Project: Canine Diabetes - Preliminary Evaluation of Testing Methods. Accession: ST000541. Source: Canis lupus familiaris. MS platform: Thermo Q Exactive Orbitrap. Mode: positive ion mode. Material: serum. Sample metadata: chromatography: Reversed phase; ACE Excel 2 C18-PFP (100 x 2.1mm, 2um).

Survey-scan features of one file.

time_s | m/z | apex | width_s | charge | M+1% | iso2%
447 | 267.0421 | 9.1e4 | 5 | - | - | -
447 | 88.5090 | 9.0e4 | 32 | - | - | -
447 | 136.1119 | 2.4e5 | 4 | - | - | -
447 | 141.0712 | 8.6e4 | 27 | - | - | -
448 | 152.0359 | 6.8e5 | 3 | - | - | -
448 | 172.1329 | 1.1e5 | 3 | - | - | -
448 | 82.0191 | 8.2e4 | 17 | - | - | -
449 | 204.1226 | 1.1e5 | 3 | - | - | -
449 | 317.0946 | 9.0e4 | 4 | - | - | -
449 | 197.0782 | 7.9e4 | 4 | - | - | -
450 | 146.0597 | 9.2e5 | 3 | - | - | -
450 | 102.0610 | 2.0e5 | 13 | - | - | -
450 | 83.5169 | 1.8e5 | 8 | - | - | -
450 | 109.0416 | 1.4e5 | 19 | - | - | -
450 | 90.5486 | 1.2e5 | 16 | - | - | -
450 | 179.0676 | 1.0e5 | 3 | - | - | -
451 | 166.1435 | 2.1e5 | 10 | - | - | -
451 | 194.1747 | 2.1e5 | 9 | 1 | 14 | -
451 | 170.0807 | 1.5e5 | 3 | - | - | -
451 | 372.2582 | 4.2e5 | 2 | - | - | -
451 | 183.0774 | 3.1e5 | 2 | - | - | -
451 | 243.1822 | 2.7e5 | 6 | 2 | 38 | -
451 | 117.0908 | 2.0e5 | 10 | - | - | -
451 | 197.1280 | 1.6e5 | 3 | - | - | -
451 | 158.1173 | 1.0e5 | 10 | - | - | -
452 | 172.1021 | 1.6e5 | 9 | - | - | -
452 | 123.0402 | 1.1e5 | 223 | - | - | -
453 | 180.0991 | 1.7e5 | 9 | - | - | -
453 | 77.9985 | 1.6e5 | 11 | - | - | -
453 | 135.0620 | 1.3e5 | 14 | - | - | -
453 | 193.9732 | 1.1e5 | 61 | - | - | -
453 | 73.5316 | 9.2e4 | 9 | - | - | -
453 | 255.9434 | 8.6e4 | 81 | - | - | -
453 | 188.1277 | 7.8e4 | 3 | - | - | -
454 | 230.1492 | 1.7e5 | 3 | - | - | -
454 | 90.5068 | 1.6e5 | 5 | - | - | -
454 | 259.1434 | 1.1e5 | 2 | - | - | -
454 | 224.0911 | 5.3e5 | 2 | - | - | -
454 | 210.1484 | 3.6e5 | 3 | - | - | -
454 | 131.1065 | 2.5e5 | 9 | - | - | -
454 | 155.0699 | 2.5e5 | 3 | - | - | -
454 | 123.5542 | 9.1e4 | 7 | - | - | -
455 | 73.0648 | 2.3e5 | 11 | - | - | -
455 | 152.0359 | 1.2e5 | 4 | - | - | -
456 | 172.0963 | 3.2e5 | 3 | - | - | -
456 | 169.0856 | 1.9e5 | 5 | - | - | -
456 | 127.0462 | 7.8e4 | 2 | - | - | -
457 | 129.0907 | 5.4e5 | 4 | - | - | -
457 | 292.0672 | 1.4e5 | 3 | - | - | -
458 | 163.0521 | 9.3e5 | 3 | 2 | 13 | -
458 | 111.5407 | 8.4e5 | 5 | - | - | -
458 | 243.0529 | 7.3e5 | 3 | - | - | -
458 | 79.0178 | 7.2e5 | 10 | - | - | -
458 | 143.0723 | 7.1e5 | 3 | - | - | -
458 | 115.0531 | 5.5e5 | 3 | - | - | -
458 | 221.0923 | 5.5e5 | 3 | - | - | -
458 | 162.1099 | 4.5e5 | 3 | - | - | -
458 | 170.0601 | 4.5e5 | 3 | - | - | -
458 | 151.5443 | 4.4e5 | 3 | - | - | -
458 | 447.1324 | 3.3e5 | 3 | - | - | -
458 | 142.5390 | 3.2e5 | 3 | - | - | -
458 | 249.0597 | 3.1e5 | 3 | - | - | -
458 | 204.0888 | 3.0e5 | 3 | - | - | -
458 | 224.0704 | 2.9e5 | 3 | - | - | -
458 | 157.0759 | 2.3e5 | 3 | - | - | -
458 | 305.0206 | 2.1e5 | 3 | - | - | -
458 | 134.0930 | 1.9e5 | 3 | - | - | -
458 | 77.0381 | 1.9e5 | 2 | - | - | -
458 | 84.0574 | 9.2e4 | 5 | - | - | -
459 | 138.0547 | 9.6e5 | 3 | - | - | -
459 | 217.0961 | 7.6e5 | 2 | - | - | -
459 | 120.0443 | 6.7e5 | 3 | - | - | -
459 | 113.0354 | 2.7e5 | 5 | - | - | -
459 | 108.5363 | 1.2e5 | 5 | - | - | -
459 | 225.1512 | 1.1e5 | 4 | - | - | -
459 | 175.0870 | 1.1e5 | 3 | - | - | -
460 | 215.1248 | 3.1e5 | 7 | - | - | -
460 | 83.5169 | 1.6e5 | 3 | - | - | -
460 | 193.1429 | 1.3e5 | 7 | - | - | -
460 | 125.0595 | 1.2e5 | 25 | - | - | -
460 | 154.9899 | 4.8e5 | 282 | - | - | -
461 | 92.5223 | 5.6e5 | 140 | - | - | -
461 | 124.0756 | 2.9e5 | 3 | - | - | -
461 | 226.1045 | 2.0e5 | 4 | - | - | -
461 | 155.5282 | 1.6e5 | 3 | - | - | -
461 | 144.0436 | 1.5e5 | 2 | - | - | -
461 | 162.0547 | 1.3e5 | 4 | - | - | -
461 | 204.1226 | 1.2e5 | 4 | - | - | -
461 | 144.1017 | 9.9e4 | 4 | - | - | -
462 | 393.2085 | 9.5e5 | 2 | 1 | 19 | -
462 | 371.2268 | 7.2e5 | 2 | - | - | -
462 | 261.1226 | 2.1e5 | 2 | - | - | -
463 | 243.1823 | 4.5e5 | 6 | 2 | 31 | -
463 | 139.1116 | 9.1e4 | 4 | - | - | -
463 | 135.0439 | 8.6e4 | 5 | - | - | -
464 | 251.1020 | 3.5e5 | 3 | - | - | -
464 | 296.1483 | 1.9e5 | 3 | - | - | -
464 | 244.0963 | 1.3e5 | 4 | - | - | -
464 | 126.0387 | 8.9e4 | 5 | - | - | -
464 | 146.5518 | 8.5e4 | 4 | - | - | -
